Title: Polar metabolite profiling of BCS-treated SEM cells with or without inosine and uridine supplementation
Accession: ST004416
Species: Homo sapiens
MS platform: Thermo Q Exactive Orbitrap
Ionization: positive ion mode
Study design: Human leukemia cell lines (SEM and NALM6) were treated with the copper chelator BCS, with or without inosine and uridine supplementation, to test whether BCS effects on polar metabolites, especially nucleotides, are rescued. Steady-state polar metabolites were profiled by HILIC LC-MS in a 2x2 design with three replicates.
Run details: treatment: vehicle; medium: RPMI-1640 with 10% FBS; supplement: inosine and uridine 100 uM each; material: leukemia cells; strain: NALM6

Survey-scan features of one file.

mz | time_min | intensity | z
223.075 | 9.75 | 2.1e5 | -
599.003 | 9.75 | 1.6e5 | -
868.137 | 9.75 | 1.5e5 | -
213.087 | 9.75 | 1.3e5 | -
152.034 | 9.75 | 9.9e4 | -
141.066 | 9.75 | 9.7e4 | -
599.996 | 9.75 | 9.2e4 | -
433.331 | 9.75 | 8.2e4 | -
247.043 | 9.75 | 7.6e4 | -
174.076 | 9.75 | 7.3e4 | -
127.061 | 9.75 | 7.1e4 | -
321.092 | 9.77 | 6.4e5 | -
312.092 | 9.77 | 2.8e5 | -
442.100 | 9.77 | 1.8e5 | -
295.113 | 9.77 | 1.6e5 | -
428.384 | 9.77 | 1.3e5 | -
420.319 | 9.77 | 1.0e5 | -
185.056 | 9.77 | 9.9e4 | -
125.076 | 9.77 | 8.4e4 | -
322.295 | 9.77 | 7.8e4 | -
232.043 | 9.79 | 8.4e5 | -
347.072 | 9.79 | 4.4e5 | -
188.176 | 9.79 | 3.8e5 | -
193.159 | 9.79 | 1.3e5 | -
302.243 | 9.79 | 1.2e5 | -
128.107 | 9.79 | 8.0e4 | -
360.054 | 9.79 | 7.9e4 | -
326.107 | 9.79 | 7.0e4 | -
203.053 | 9.81 | 6.6e5 | -
317.047 | 9.81 | 5.8e5 | -
369.053 | 9.81 | 3.7e5 | -
329.061 | 9.81 | 3.0e5 | -
244.079 | 9.81 | 2.3e5 | -
264.047 | 9.81 | 1.2e5 | -
329.048 | 9.81 | 9.1e4 | -
361.037 | 9.81 | 7.0e4 | -
403.084 | 9.83 | 1.7e5 | -
346.087 | 9.83 | 1.2e5 | -
245.027 | 9.83 | 1.1e5 | -
110.071 | 9.83 | 1.1e5 | -
133.079 | 9.83 | 1.1e5 | -
379.027 | 9.83 | 7.8e4 | -
242.175 | 9.83 | 7.3e4 | -
170.092 | 9.85 | 6.2e5 | -
192.987 | 9.85 | 1.3e5 | -
333.021 | 9.85 | 9.1e4 | -
164.085 | 9.85 | 9.0e4 | -
598.000 | 9.87 | 5.3e5 | -
299.037 | 9.87 | 3.8e5 | -
234.077 | 9.87 | 2.3e5 | -
171.040 | 9.87 | 1.3e5 | -
261.037 | 9.87 | 9.7e4 | -
744.589 | 9.87 | 9.6e4 | -
708.488 | 9.87 | 8.4e4 | -
172.116 | 9.87 | 7.8e4 | -
160.097 | 9.87 | 6.2e4 | -
277.055 | 9.89 | 4.3e5 | -
229.045 | 9.89 | 2.8e5 | -
327.032 | 9.89 | 1.1e5 | -
189.196 | 9.89 | 1.0e5 | -
157.080 | 9.89 | 1.0e5 | -
348.061 | 9.89 | 1.0e5 | -
415.084 | 9.89 | 8.6e4 | -
219.005 | 9.89 | 7.8e4 | -
315.174 | 9.89 | 6.9e4 | -
371.315 | 9.89 | 6.1e4 | -
345.042 | 9.91 | 3.9e5 | -
318.081 | 9.91 | 3.8e5 | -
230.027 | 9.91 | 2.4e5 | -
360.140 | 9.91 | 9.0e4 | -
491.090 | 9.91 | 6.6e4 | -
205.082 | 9.93 | 3.4e5 | -
489.085 | 9.93 | 2.9e5 | -
130.123 | 9.93 | 1.2e5 | -
504.964 | 9.93 | 9.4e4 | -
170.045 | 9.93 | 8.9e4 | -
188.128 | 9.93 | 7.3e4 | -
294.115 | 9.93 | 7.1e4 | -
363.032 | 9.95 | 2.7e5 | -
243.061 | 9.95 | 1.5e5 | -
276.155 | 9.95 | 1.1e5 | -
295.149 | 9.95 | 1.1e5 | -
414.124 | 9.95 | 8.1e4 | -
216.196 | 9.95 | 7.5e4 | -
184.139 | 9.97 | 1.7e5 | -
281.026 | 9.97 | 1.5e5 | -
500.023 | 9.97 | 1.3e5 | -
200.184 | 9.97 | 9.4e4 | -
396.394 | 9.97 | 9.1e4 | -
252.993 | 9.99 | 4.0e5 | -
482.997 | 9.99 | 2.0e5 | -
164.128 | 9.99 | 1.4e5 | -
313.029 | 9.99 | 7.8e4 | -
383.129 | 9.99 | 7.3e4 | -
200.055 | 10.01 | 2.2e5 | -
274.055 | 10.01 | 2.0e5 | -
273.036 | 10.01 | 1.7e5 | -
367.098 | 10.01 | 1.4e5 | -
452.103 | 10.01 | 1.3e5 | -
379.086 | 10.01 | 8.6e4 | -
331.077 | 10.01 | 8.5e4 | -
390.102 | 10.01 | 7.6e4 | -
164.055 | 10.01 | 7.2e4 | -
259.044 | 10.03 | 6.5e5 | -
348.055 | 10.03 | 5.3e5 | -
219.050 | 10.03 | 4.3e5 | -
227.055 | 10.03 | 3.3e5 | -
171.005 | 10.03 | 2.5e5 | -
386.092 | 10.03 | 2.2e5 | -
484.129 | 10.03 | 2.0e5 | -
167.034 | 10.03 | 1.9e5 | -
411.113 | 10.03 | 1.7e5 | -
297.021 | 10.03 | 1.1e5 | -
279.082 | 10.03 | 1.1e5 | -
81.045 | 10.03 | 9.4e4 | -
570.457 | 10.03 | 9.4e4 | -
424.108 | 10.03 | 9.4e4 | -
183.029 | 10.03 | 8.5e4 | -
184.087 | 10.03 | 7.3e4 | -
275.039 | 10.04 | 7.0e5 | 1
305.050 | 10.04 | 6.4e5 | 1
340.087 | 10.04 | 6.3e5 | 1
158.154 | 10.04 | 5.8e5 | -
447.018 | 10.04 | 5.5e5 | -
393.102 | 10.04 | 4.9e5 | -
249.060 | 10.04 | 3.6e5 | -
396.094 | 10.04 | 1.7e5 | -
182.045 | 10.04 | 1.6e5 | -
469.000 | 10.04 | 1.6e5 | -
228.050 | 10.04 | 1.6e5 | -
303.047 | 10.04 | 1.6e5 | -
97.027 | 10.04 | 1.4e5 | -
155.034 | 10.04 | 1.4e5 | -
446.022 | 10.04 | 1.3e5 | -
225.039 | 10.04 | 1.3e5 | -
196.060 | 10.04 | 1.3e5 | -
611.025 | 10.04 | 1.2e5 | -
313.066 | 10.04 | 1.1e5 | -
323.060 | 10.04 | 1.1e5 | -
361.076 | 10.04 | 1.1e5 | -
241.033 | 10.04 | 1.1e5 | -
708.488 | 10.04 | 9.4e4 | -
212.056 | 10.04 | 8.9e4 | -
233.015 | 10.04 | 8.7e4 | -
149.060 | 10.04 | 8.0e4 | -
252.071 | 10.04 | 7.6e4 | -
72.044 | 10.04 | 7.5e4 | -
304.066 | 10.06 | 5.6e5 | 1
589.044 | 10.06 | 4.7e5 | -
319.076 | 10.06 | 4.0e5 | -
239.066 | 10.06 | 3.7e5 | -
213.039 | 10.06 | 1.9e5 | -
201.039 | 10.06 | 1.9e5 | -
287.039 | 10.06 | 1.8e5 | -
279.090 | 10.06 | 1.6e5 | -
286.055 | 10.06 | 1.5e5 | -
312.114 | 10.06 | 1.4e5 | -
458.022 | 10.06 | 1.4e5 | -
349.087 | 10.06 | 1.3e5 | -
265.055 | 10.06 | 1.0e5 | -
139.039 | 10.06 | 1.0e5 | -
348.092 | 10.06 | 9.6e4 | -
173.044 | 10.06 | 8.9e4 | -
113.023 | 10.06 | 8.4e4 | -
97.028 | 10.08 | 1.8e5 | -
426.068 | 10.08 | 1.7e5 | -
228.060 | 10.08 | 1.0e5 | -
448.120 | 10.08 | 8.3e4 | -
363.092 | 10.10 | 4.1e5 | -
441.066 | 10.10 | 3.7e5 | -
334.076 | 10.10 | 3.5e5 | -
335.058 | 10.10 | 3.0e5 | -
426.991 | 10.10 | 1.2e5 | -
189.051 | 10.10 | 8.9e4 | -
351.074 | 10.10 | 8.6e4 | -
163.071 | 10.10 | 6.9e4 | -
295.065 | 10.12 | 2.3e5 | -
258.060 | 10.12 | 2.0e5 | -
567.061 | 10.12 | 2.0e5 | -
734.061 | 10.12 | 1.5e5 | -
191.019 | 10.12 | 1.5e5 | -
222.061 | 10.12 | 1.4e5 | -
366.085 | 10.12 | 1.3e5 | -
381.102 | 10.12 | 1.0e5 | -
282.081 | 10.12 | 9.0e4 | -
414.059 | 10.12 | 7.8e4 | -
330.102 | 10.14 | 2.3e5 | -
135.040 | 10.14 | 8.8e4 | -
160.097 | 10.14 | 8.3e4 | -
144.029 | 10.14 | 7.9e4 | -
353.324 | 10.14 | 7.5e4 | -
261.060 | 10.16 | 4.1e5 | -
759.974 | 10.16 | 2.9e5 | 1
337.171 | 10.16 | 1.3e5 | -
345.081 | 10.16 | 1.2e5 | -
288.071 | 10.16 | 9.6e4 | -
172.116 | 10.16 | 9.2e4 | -
175.148 | 10.16 | 9.1e4 | -
439.020 | 10.16 | 9.0e4 | -
912.003 | 10.16 | 8.6e4 | -
102.128 | 10.18 | 5.7e5 | -
184.066 | 10.18 | 3.9e5 | -
333.093 | 10.18 | 1.5e5 | -
241.067 | 10.18 | 1.5e5 | -
286.076 | 10.18 | 1.4e5 | -
231.050 | 10.18 | 1.3e5 | -
216.018 | 10.18 | 9.8e4 | -
627.948 | 10.20 | 2.7e5 | 1
746.097 | 10.20 | 1.6e5 | -
365.082 | 10.22 | 9.4e5 | -
321.092 | 10.22 | 5.5e5 | -
303.082 | 10.22 | 4.2e5 | -
319.076 | 10.22 | 3.1e5 | -
200.040 | 10.22 | 2.1e5 | -
740.996 | 10.22 | 1.5e5 | -
81.998 | 10.22 | 1.4e5 | -
525.030 | 10.22 | 1.1e5 | -
292.066 | 10.22 | 1.1e5 | -
295.113 | 10.22 | 1.0e5 | -
216.050 | 10.22 | 9.3e4 | -
124.024 | 10.22 | 9.2e4 | -
403.118 | 10.22 | 9.2e4 | -
310.310 | 10.22 | 8.7e4 | -
350.326 | 10.22 | 8.2e4 | -
364.096 | 10.22 | 8.1e4 | -
454.997 | 10.22 | 7.0e4 | -
165.051 | 10.24 | 1.9e5 | -
563.922 | 10.24 | 1.1e5 | -
546.999 | 10.26 | 2.7e5 | -
364.066 | 10.26 | 2.3e5 | -
508.042 | 10.26 | 1.5e5 | -
404.060 | 10.26 | 1.1e5 | -
438.095 | 10.26 | 1.1e5 | -
315.174 | 10.26 | 9.6e4 | -
545.959 | 10.26 | 9.2e4 | -
328.109 | 10.26 | 8.8e4 | -
139.018 | 10.26 | 8.5e4 | -
518.256 | 10.26 | 7.4e4 | -
213.094 | 10.26 | 7.2e4 | -
589.009 | 10.28 | 2.1e5 | -
551.953 | 10.28 | 2.0e5 | -
184.009 | 10.28 | 1.2e5 | -
207.061 | 10.28 | 1.1e5 | -
175.148 | 10.28 | 7.6e4 | -
82.014 | 10.28 | 7.3e4 | -
293.050 | 10.28 | 7.3e4 | -
152.071 | 10.28 | 7.1e4 | -
322.295 | 10.28 | 7.1e4 | -
381.082 | 10.30 | 5.8e5 | -
348.070 | 10.30 | 5.4e5 | -
88.112 | 10.30 | 2.1e5 | -
567.969 | 10.30 | 1.3e5 | -
449.337 | 10.30 | 1.1e5 | -
195.076 | 10.30 | 9.8e4 | -
526.431 | 10.30 | 9.6e4 | -
236.076 | 10.30 | 7.8e4 | -
280.066 | 10.32 | 1.7e5 | -
400.305 | 10.32 | 9.2e4 | -
396.199 | 10.32 | 7.5e4 | -
154.086 | 10.32 | 7.3e4 | -
384.295 | 10.32 | 7.2e4 | -
310.076 | 10.34 | 1.3e5 | -
314.146 | 10.34 | 9.5e4 | -
222.112 | 10.34 | 8.5e4 | -
291.032 | 10.34 | 7.6e4 | -
147.080 | 10.34 | 7.1e4 | -
254.084 | 10.34 | 6.5e4 | -
190.050 | 10.35 | 1.6e5 | -
319.113 | 10.35 | 1.5e5 | -
184.139 | 10.35 | 1.3e5 | -
283.175 | 10.35 | 7.7e4 | -
186.124 | 10.35 | 6.5e4 | -
127.039 | 10.37 | 1.3e5 | -
215.066 | 10.37 | 7.1e4 | -
243.026 | 10.39 | 1.0e5 | -
189.196 | 10.39 | 8.3e4 | -
72.044 | 10.39 | 6.7e4 | -
183.102 | 10.39 | 5.9e4 | -
261.037 | 10.41 | 9.2e4 | -
166.086 | 10.41 | 8.8e4 | -
182.081 | 10.41 | 6.3e4 | -
290.240 | 10.41 | 6.0e4 | -
247.056 | 10.43 | 2.5e5 | -
202.035 | 10.43 | 1.4e5 | -
225.016 | 10.43 | 1.1e5 | -
708.487 | 10.43 | 8.1e4 | -
247.088 | 10.43 | 6.2e4 | -
391.044 | 10.45 | 6.0e5 | 1
205.082 | 10.45 | 1.9e5 | -
283.018 | 10.45 | 1.1e5 | -
243.074 | 10.45 | 1.1e5 | -
229.045 | 10.45 | 7.7e4 | -
438.221 | 10.45 | 7.3e4 | -
118.088 | 10.47 | 9.8e4 | -
308.061 | 10.47 | 7.6e4 | -
271.044 | 10.47 | 6.9e4 | -
398.073 | 10.49 | 1.1e5 | -
158.081 | 10.49 | 7.1e4 | -
386.037 | 10.49 | 6.7e4 | -
237.164 | 10.49 | 6.2e4 | -
360.113 | 10.51 | 8.8e5 | 1
307.065 | 10.51 | 6.5e5 | -
381.042 | 10.51 | 2.6e5 | -
249.071 | 10.51 | 1.6e5 | -
172.060 | 10.51 | 1.3e5 | -
233.015 | 10.51 | 8.5e4 | -
163.071 | 10.51 | 8.3e4 | -
147.080 | 10.51 | 7.5e4 | -
277.103 | 10.53 | 9.7e5 | 1
365.069 | 10.53 | 9.1e5 | -
387.033 | 10.53 | 2.3e5 | -
305.097 | 10.53 | 2.2e5 | -
470.114 | 10.53 | 2.1e5 | -
200.184 | 10.53 | 6.7e4 | -
267.083 | 10.53 | 5.9e4 | -
396.198 | 10.53 | 5.3e4 | -
463.070 | 10.55 | 8.3e4 | -
129.066 | 10.55 | 6.9e4 | -
390.064 | 10.55 | 5.5e4 | -
327.079 | 10.57 | 1.2e5 | -
134.118 | 10.57 | 1.1e5 | -
502.244 | 10.57 | 5.5e4 | -
96.044 | 10.57 | 5.4e4 | -
484.276 | 10.59 | 2.5e5 | -
184.066 | 10.59 | 1.5e5 | -
216.196 | 10.59 | 7.5e4 | -
267.062 | 10.59 | 7.4e4 | -
361.037 | 10.59 | 7.3e4 | -
463.996 | 10.59 | 6.7e4 | -
506.257 | 10.59 | 6.5e4 | -
299.087 | 10.59 | 6.5e4 | -
375.053 | 10.59 | 6.0e4 | -
140.995 | 10.61 | 1.2e5 | -
329.047 | 10.61 | 9.2e4 | -
451.119 | 10.61 | 7.8e4 | -
265.055 | 10.61 | 7.7e4 | -
299.037 | 10.61 | 7.5e4 | -
435.075 | 10.61 | 7.2e4 | -
153.091 | 10.61 | 7.0e4 | -
368.315 | 10.61 | 6.7e4 | -
203.062 | 10.61 | 5.2e4 | -
337.329 | 10.61 | 5.2e4 | -
475.069 | 10.63 | 1.7e5 | -
230.027 | 10.63 | 1.4e5 | -
351.103 | 10.63 | 1.0e5 | -
187.000 | 10.65 | 2.5e5 | -
442.099 | 10.65 | 1.0e5 | -
404.024 | 10.67 | 1.8e5 | -
542.116 | 10.67 | 7.2e4 | -
95.060 | 10.67 | 6.7e4 | -
200.128 | 10.67 | 6.1e4 | -
447.018 | 10.69 | 6.7e5 | 1
252.993 | 10.69 | 3.8e5 | -
446.022 | 10.69 | 1.7e5 | -
461.996 | 10.69 | 1.2e5 | -
196.982 | 10.69 | 7.8e4 | -
424.088 | 10.69 | 7.6e4 | -
133.079 | 10.69 | 6.7e4 | -
246.985 | 10.70 | 8.2e5 | 1
181.008 | 10.70 | 4.8e5 | -
462.992 | 10.70 | 4.4e5 | -
232.014 | 10.70 | 3.4e5 | -
363.053 | 10.70 | 2.2e5 | -
208.982 | 10.70 | 1.3e5 | -
290.145 | 10.70 | 1.1e5 | -
477.368 | 10.70 | 7.9e4 | -
330.029 | 10.72 | 2.7e5 | -
408.006 | 10.72 | 1.0e5 | -
445.110 | 10.72 | 9.6e4 | -
560.126 | 10.72 | 8.8e4 | -
409.059 | 10.72 | 8.6e4 | -
154.086 | 10.72 | 7.5e4 | -
404.103 | 10.72 | 7.2e4 | -
168.066 | 10.72 | 7.0e4 | -
360.053 | 10.72 | 6.5e4 | -
268.967 | 10.72 | 6.2e4 | -
320.060 | 10.72 | 5.5e4 | -
482.997 | 10.74 | 1.3e5 | -
334.984 | 10.74 | 1.3e5 | -
469.000 | 10.74 | 7.6e4 | -
105.110 | 10.74 | 6.0e4 | -
333.043 | 10.76 | 3.6e5 | -
231.097 | 10.76 | 1.8e5 | -
354.083 | 10.76 | 1.1e5 | -
415.028 | 10.76 | 9.6e4 | -
113.023 | 10.76 | 8.6e4 | -
291.082 | 10.76 | 8.4e4 | -
288.071 | 10.76 | 7.4e4 | -
280.100 | 10.76 | 6.6e4 | -
103.058 | 10.76 | 6.2e4 | -
172.116 | 10.76 | 5.9e4 | -
182.081 | 10.76 | 4.7e4 | -
412.962 | 10.78 | 6.2e4 | -
328.109 | 10.78 | 6.1e4 | -
598.000 | 10.80 | 1.5e5 | -
313.064 | 10.80 | 6.4e4 | -
169.086 | 10.80 | 6.4e4 | -
345.081 | 10.80 | 6.3e4 | -
161.165 | 10.80 | 5.5e4 | -
353.324 | 10.80 | 5.1e4 | -
